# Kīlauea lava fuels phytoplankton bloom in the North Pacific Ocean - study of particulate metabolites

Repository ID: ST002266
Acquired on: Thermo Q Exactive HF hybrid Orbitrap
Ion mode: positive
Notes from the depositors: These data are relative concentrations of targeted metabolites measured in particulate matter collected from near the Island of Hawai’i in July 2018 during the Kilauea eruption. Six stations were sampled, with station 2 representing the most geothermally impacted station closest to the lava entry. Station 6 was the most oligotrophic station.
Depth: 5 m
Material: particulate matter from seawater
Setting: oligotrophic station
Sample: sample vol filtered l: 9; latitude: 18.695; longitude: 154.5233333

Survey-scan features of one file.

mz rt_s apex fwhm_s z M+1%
196.5965 480 4.9e4 3 - -
213.1487 480 3.7e4 4 - -
149.1325 480 3.6e4 2 - -
351.1593 480 7.7e4 3 - -
167.1431 480 3.6e4 3 - -
141.9835 481 4.2e4 3 - -
177.0547 482 1.2e5 7 - -
156.9906 482 1.8e5 2 - -
183.9885 482 4.8e4 7 - -
261.1283 483 4.7e4 3 - -
144.9940 483 3.7e4 8 - -
139.0292 483 3.3e4 15 - -
188.5634 484 1.8e5 7 - -
195.1017 484 5.1e4 25 - -
141.9835 484 4.9e4 2 - -
122.5376 484 4.2e4 4 - -
144.9700 484 3.6e4 5 - -
343.7721 484 3.3e4 9 - -
156.9907 485 2.0e5 4 - -
197.0198 485 4.8e4 3 - -
111.5221 485 3.9e4 6 - -
102.3008 485 3.9e4 9 - -
163.0012 485 3.4e4 10 - -
304.6903 485 3.4e4 57 - -
141.9834 485 4.0e4 2 - -
274.0896 485 3.3e4 21 - -
125.0711 486 3.7e4 92 - -
111.0206 486 4.6e5 7 - -
245.1587 487 4.0e4 3 - -
179.1067 487 3.4e4 41 - -
209.0768 488 8.0e4 22 - -
222.6139 488 6.0e4 12 - -
197.0202 488 4.8e4 3 - -
125.0454 488 4.6e4 33 - -
111.5222 488 4.8e4 7 - -
141.9835 488 4.4e4 4 - -
183.9885 489 4.2e4 5 - -
111.0206 489 4.4e5 2 - -
95.0496 489 2.3e5 12 - -
122.5372 489 4.6e4 1 - -
156.9907 489 1.8e5 4 - -
102.0275 490 9.6e4 11 - -
141.9835 490 4.8e4 9 - -
95.0496 490 2.1e5 4 - -
340.0900 490 3.4e4 16 - -
197.0201 491 5.1e4 5 - -
181.1587 491 3.6e4 3 - -
118.1229 491 3.4e4 5 - -
188.5634 491 2.0e5 13 - -
199.1693 491 6.7e4 4 - -
325.1255 492 3.9e4 16 - -
111.0206 492 4.6e5 4 - -
156.9906 492 1.6e5 2 - -
285.1374 492 9.7e4 19 - -
224.1658 492 3.6e4 22 - -
122.5573 492 3.6e4 6 - -
144.9951 492 3.5e4 4 - -
183.1395 493 1.3e5 24 - -
181.0902 493 9.6e4 21 - -
183.9885 493 5.1e4 8 - -
102.0917 494 6.9e4 7 - -
222.6149 494 5.4e4 1 - -
197.0200 494 4.6e4 2 - -
226.1994 494 4.6e4 19 - -
230.2479 494 4.0e4 9 - -
95.0496 495 2.1e5 5 - -
156.9906 495 1.8e5 3 - -
111.5218 495 4.0e4 2 - -
225.1961 496 2.9e5 20 - -
223.1625 496 2.5e5 25 - -
183.1357 496 6.5e4 10 - -
102.0917 496 6.3e4 5 - -
283.1416 496 3.5e4 19 - -
156.9906 497 2.0e5 3 - -
124.0413 497 2.2e5 12 - -
260.5550 497 7.0e4 3 - -
111.0234 497 3.7e4 1 - -
479.0762 497 3.9e4 2 - -
116.0529 498 1.5e5 22 - -
222.6133 498 5.7e4 5 - -
197.0200 498 4.8e4 3 - -
209.0767 499 7.0e4 7 - -
124.0446 499 6.7e4 1 - -
141.9835 499 4.4e4 2 - -
102.0409 499 8.5e4 19 - -
122.5564 499 4.3e4 10 - -
139.0290 499 3.6e4 22 - -
101.0533 499 3.3e4 6 - -
111.0206 500 4.7e5 5 - -
183.1358 500 5.8e4 11 - -
111.5217 500 4.0e4 2 - -
181.5918 500 3.2e4 6 - -
172.1152 500 5.0e4 19 - -
144.9938 500 3.7e4 8 - -
158.0029 500 3.8e5 99 - -
188.5634 500 1.8e5 2 - -
102.0258 500 5.7e4 21 - -
141.9835 501 5.3e4 6 - -
166.0645 501 2.5e5 28 - -
102.0275 502 7.4e4 10 - -
122.5384 502 4.1e4 12 - -
144.9707 502 3.4e4 4 - -
102.0917 503 7.2e4 6 - -
184.1328 503 4.6e4 19 - -
183.9883 503 4.6e4 2 - -
200.9912 503 4.1e4 15 - -
212.9859 503 4.0e4 4 - -
165.9829 503 8.4e4 572 - -
211.1693 503 3.3e4 14 - -
188.5634 504 1.9e5 3 - -
111.5220 504 4.1e4 6 - -
183.9881 504 3.7e4 2 - -
95.0496 505 2.3e5 10 - -
156.9906 505 1.8e5 3 - -
197.0201 505 4.7e4 9 - -
268.1543 505 3.4e4 12 - -
222.6134 505 6.0e4 10 - -
199.9880 505 7.1e5 27 - -
188.5634 505 2.0e5 2 - -
141.9834 507 4.1e4 4 - -
144.9960 507 3.4e4 8 - -
101.7687 507 4.0e4 6 - -
102.3007 507 3.7e4 5 - -
111.0206 507 4.6e5 5 - -
156.9906 507 1.6e5 2 - -
103.0322 508 2.1e5 113 - -
188.5634 508 1.9e5 6 - -
228.1958 508 3.0e5 8 1 16
122.5577 508 4.1e4 9 - -
131.0351 508 3.4e4 43 - -
102.0917 508 8.1e4 5 - -
156.9906 509 1.8e5 3 - -
124.0414 509 1.9e5 5 - -
183.9882 510 3.8e4 4 - -
146.5186 511 4.4e4 16 - -
115.0590 511 3.7e4 8 - -
200.9911 511 4.2e4 4 - -
111.0205 511 4.6e5 3 - -
122.5384 511 4.0e4 4 - -
124.0429 512 1.6e5 2 - -
102.0916 512 6.6e4 2 - -
102.3008 512 3.9e4 15 - -
111.5216 512 3.8e4 4 - -
141.9834 512 3.7e4 3 - -
95.0496 512 1.7e5 2 - -
111.0205 512 4.7e5 6 - -
209.0767 513 7.3e4 8 - -
163.0013 513 3.3e4 66 - -
102.0273 513 8.3e4 10 - -
172.1696 513 6.6e4 3 - -
103.5323 513 4.7e4 3 - -
188.5634 513 1.7e5 4 - -
103.0376 513 9.7e4 325 - -
276.0148 514 1.0e5 5 - -
269.2111 514 5.6e4 7 - -
95.0496 514 1.7e5 3 - -
156.9906 514 1.9e5 3 - -
122.5570 514 4.4e4 8 - -
141.9834 514 4.4e4 3 - -
114.0174 515 3.3e4 3 - -
222.6151 516 5.7e4 3 - -
284.0409 516 4.0e4 8 - -
328.1642 516 3.9e4 3 - -
156.9906 517 1.6e5 1 - -
111.5221 517 5.7e4 5 - -
372.1903 517 3.3e4 3 - -
311.1853 517 2.8e5 7 1 23
188.5633 517 2.0e5 3 - -
102.0275 517 8.3e4 17 - -
197.0201 517 4.7e4 6 - -
271.0028 517 4.7e4 9 - -
122.5374 517 4.2e4 10 - -
183.9884 517 3.9e4 4 - -
144.9707 517 3.9e4 2 - -
139.0055 517 3.5e4 4 - -
365.1749 518 7.8e4 3 - -
317.1959 518 4.8e4 2 - -
122.5564 518 4.4e4 3 - -
139.0293 518 4.0e4 5 - -
144.9949 518 3.9e4 9 - -
245.1747 518 1.6e5 3 1 13
203.6043 518 7.7e4 3 - -
102.0917 518 7.0e4 8 - -
183.0910 518 4.8e4 2 - -
209.1536 519 3.4e4 5 - -
142.0039 520 3.4e4 34 - -
95.0496 520 1.9e5 5 - -
104.0090 520 4.3e4 156 - -
167.0699 520 3.4e4 3 - -
111.5218 521 5.3e4 5 - -
183.9884 521 4.1e4 2 - -
357.1684 521 3.6e4 3 - -
102.0419 521 6.7e4 5 - -
188.5634 521 2.0e5 9 - -
222.6150 522 5.6e4 2 - -
183.9883 522 3.6e4 1 - -
200.9912 522 4.4e4 11 - -
179.0140 522 3.5e4 25 - -
139.0056 522 3.3e4 7 - -
343.2957 523 1.2e5 4 1 21
